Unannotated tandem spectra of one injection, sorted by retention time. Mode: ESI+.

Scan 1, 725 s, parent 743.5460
[740.5024   100; 725.5004   65; 740.8450   45; 740.1725   43; 725.8472   40; 740.2494   39; 409.2719   36; 467.3120   34; 740.7500   29; 438.2953   28; 380.2470   27; 737.4989   27; 741.1747   26; 525.3538   25; 496.3329   24; 726.1695   23; 438.7930   21; 467.8159   20; 186.1291   19; 621.4227   19; 409.7705   18; 447.2924   16; 739.9987   16; 679.4653   16; 342.2225   16; 389.2493   16; 740.9909   15; 563.3802   14; 741.5381   14; 554.3765   12; 505.3427   12; 583.4022   12; 380.7442   12; 740.6550   11; 247.8354   11; 226.9551   11]

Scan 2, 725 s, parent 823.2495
[745.1744   100; 774.5317   89; 774.1912   88; 774.8571   74; 759.8468   64; 759.5188   47; 774.4551   42; 409.2707   40; 613.4266   36; 158.9707   34; 737.5144   33]

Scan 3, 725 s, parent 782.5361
[759.8583   100; 760.1920   74; 759.5248   61; 760.5251   31; 760.8671   18; 725.8425   16; 726.1689   13; 725.4989   11; 726.4961   5; 745.1875   4; 761.1962   4; 226.9518   3; 779.5067   3; 158.9700   3; 780.1892   3; 760.1028   3; 744.8493   3; 759.6668   2; 779.2150   2]

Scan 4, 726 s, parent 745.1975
[725.4990   100; 725.8354   88; 726.1700   47; 438.2905   36; 726.5062   29; 737.5050   29; 409.2697   27; 505.3361   26; 525.3544   25; 467.3133   22; 496.8363   22; 447.2968   20; 117.0956   20; 563.3772   20; 496.3329   19; 175.1376   18; 371.2432   18; 389.2568   17; 679.4628   16; 554.3681   16; 583.4001   15; 729.4894   14; 313.2032   14; 622.4222   14; 157.1082   14; 612.4254   14; 380.2504   14; 409.7755   13; 525.8568   13]

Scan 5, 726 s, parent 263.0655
[121.9706   100; 181.0077   50; 123.9687   44; 131.9667   22; 144.9879   18; 183.0047   16; 139.9808   12; 179.0093   12; 191.0024   10; 146.9841   9; 261.1327   9; 133.9643   8; 62.9357   5; 141.9785   5; 122.9741   4; 189.0075   4; 162.9978   3; 182.0145   3; 193.0029   3; 149.9769   3; 138.9952   2]

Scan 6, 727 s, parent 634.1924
[226.9553   100; 158.9682   51; 216.9254   32; 90.9829   20; 632.4454   17; 461.3002   15]

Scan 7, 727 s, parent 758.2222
[409.2686   100; 496.3328   84; 447.2915   81; 431.2863   80; 438.2952   74; 740.7358   67; 737.4984   64; 547.3733   63; 226.9587   62; 740.2474   60; 518.3521   56; 525.3536   55; 402.2624   53; 754.8622   51; 489.3313   50; 563.3865   50; 754.6498   49; 433.2788   49; 389.2489   49; 554.3824   48; 740.0027   47; 467.3188   45; 576.8849   45; 723.4852   45; 158.9679   45; 351.2265   43; 496.8368   43; 756.2756   43; 460.3104   43]

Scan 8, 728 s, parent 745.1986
[725.8353   100; 725.5027   66; 409.2685   47; 467.3144   45; 525.3535   41; 496.3324   40; 737.5056   36; 447.2943   36; 726.1714   32; 380.2487   32; 621.4192   32; 438.2953   31; 505.3398   26; 117.0942   25; 554.3708   24; 226.9567   24; 409.7722   24; 389.2515   24; 679.4586   23; 525.8589   23]

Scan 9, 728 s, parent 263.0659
[121.9705   100; 181.0074   59; 123.9690   43; 183.0054   22; 131.9666   21; 144.9870   19; 179.0114   16; 139.9812   14; 191.0043   12; 133.9641   9; 146.9847   6; 141.9809   4; 189.0059   4; 138.9963   3; 261.1334   3; 193.0015   3; 122.9738   3; 149.9738   3; 162.9971   3; 62.9361   2; 103.9601   2; 95.0669   2; 182.0102   2; 184.0073   1]

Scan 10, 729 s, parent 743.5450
[740.4973   100; 740.2506   95; 740.7475   70; 389.2517   53; 438.2934   50; 525.3527   43; 409.2710   41; 525.8508   38; 739.9999   37; 725.5023   34; 505.3345   34; 467.3096   33; 226.9550   32; 740.1808   30; 496.8344   29; 740.9940   28; 554.3676   26; 447.2946   25; 175.1351   25; 496.3322   25; 621.4161   25; 679.4608   25; 737.5061   23; 467.8145   23; 117.0958   23; 380.2482   21; 99.0857   21; 725.8281   21; 186.1297   21; 233.1811   20; 409.7708   20; 583.3963   20; 371.2445   19; 563.3812   18; 215.1525   18]

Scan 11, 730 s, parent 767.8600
[745.1829   100; 744.8470   78; 745.5170   58; 745.8508   34; 746.1852   14; 226.9545   5; 746.5244   5; 158.9676   2; 725.8287   2; 745.3259   2; 764.8516   2; 751.2533   2; 745.0503   1; 744.7358   1; 765.1717   1; 746.3139   1; 751.0059   1; 765.4921   1]

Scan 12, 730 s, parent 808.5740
[759.8582   100; 759.5248   77; 760.1903   72; 760.5291   44; 226.9550   26; 760.8561   20; 744.8478   14; 745.1737   12; 216.9254   9; 789.2092   8; 562.3662   8; 806.8663   7; 804.8511   6; 759.7222   6; 505.3429   6; 591.3903   6]

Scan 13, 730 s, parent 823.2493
[744.8386   100; 745.1797   99; 226.9548   91; 745.5099   70; 774.5301   68; 774.1964   46; 774.8711   44; 745.8467   44; 158.9686   40; 760.1744   39; 497.3218   37; 216.9277   35; 775.2083   31; 759.5194   30; 746.2028   27; 759.8445   26; 554.3694   23; 243.9450   22; 352.9042   21; 447.2975   21; 821.2245   20; 821.5476   20; 820.8038   19; 808.8736   19; 468.7992   18; 821.0715   18]

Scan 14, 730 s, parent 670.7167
[226.9552   100; 158.9684   57; 634.1865   44; 634.4280   40; 667.4630   37; 216.9257   33; 656.1790   22; 633.9256   19; 667.1976   18; 668.4677   18]

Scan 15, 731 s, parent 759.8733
[226.9564   100; 740.5016   55; 740.2469   48; 216.9262   45; 739.9899   36; 740.7488   26; 352.9027   21]

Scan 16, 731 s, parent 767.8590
[745.1826   100; 744.8472   84; 745.5159   69; 745.8510   34; 226.9551   22; 746.1843   13; 362.9290   7; 746.5192   5; 158.9674   4; 430.9187   4; 751.2513   3; 294.9418   2; 746.8557   2; 744.7226   2; 725.4970   1; 745.3533   1; 751.4997   1; 90.9822   1; 745.4044   1; 744.4932   1; 764.1848   1]

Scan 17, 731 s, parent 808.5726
[759.8594   100; 760.1904   75; 759.5225   55; 760.5266   41; 226.9549   34; 744.8505   19; 362.9266   14; 745.1800   11; 430.9124   11; 760.8555   9; 533.3515   8; 498.9074   7; 158.9662   7; 438.2908   7; 745.5266   7; 761.1963   6; 504.3325   6; 789.2001   6; 380.2484   6; 417.2665   6; 525.8555   5; 784.1607   5; 788.8799   5; 795.5403   5; 562.3759   5; 745.8611   5; 467.3049   4; 784.4863   4; 806.9003   4; 806.4976   4; 788.4872   4; 87.0488   4; 554.3706   4; 133.0900   4; 186.1261   4; 446.7848   4]

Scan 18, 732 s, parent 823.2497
[226.9555   100; 774.5285   58; 468.3029   35; 439.2805   32; 774.1915   28; 158.9673   28; 759.5298   27; 409.2693   24; 438.2957   23; 775.1988   23; 410.2599   23; 430.9199   22; 362.9333   22; 745.1818   22; 555.3573   21; 774.8683   21; 496.3343   20; 759.8576   20; 467.3113   19; 760.1905   18; 584.3832   18; 504.3265   18; 555.8683   17; 797.5319   17; 737.5014   17; 140.0731   16; 700.4720   16; 642.4324   16; 796.5507   16; 175.1359   15; 526.8438   15; 621.4197   15; 803.5004   15; 525.3487   14; 117.0964   14; 380.2447   14]

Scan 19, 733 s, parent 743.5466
[467.3113   100; 496.3331   94; 438.2921   91; 447.2951   77; 117.0963   73; 525.3563   73; 409.2715   67; 737.5002   62; 740.4937   56; 554.3788   55; 679.4633   55; 505.3365   54; 389.2526   52; 563.3769   50; 175.1363   49; 438.7885   48; 380.2474   47; 740.2438   46; 525.8554   42; 621.4229   41; 496.8339   40; 233.1781   39; 351.2247   38; 467.8156   37; 313.2029   37; 583.3903   33; 738.5054   27; 244.1699   26; 99.0864   26; 186.1274   26; 641.4387   26; 739.9968   25; 740.9991   25; 331.2130   25; 612.4172   23; 342.2195   23]

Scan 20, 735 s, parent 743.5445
[409.2698   100; 525.3536   90; 621.4222   75; 679.4634   74; 117.0951   72; 157.1262   66; 175.1364   63; 108.0908   60; 554.3781   56; 525.8527   54; 505.3427   53; 740.5104   48; 496.3221   47; 583.3873   47; 612.4193   46; 554.8652   46; 389.2548   44]

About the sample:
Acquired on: impact
Run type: pooled QC
Method: LC-MS C18 positive ESI, maXis Impact
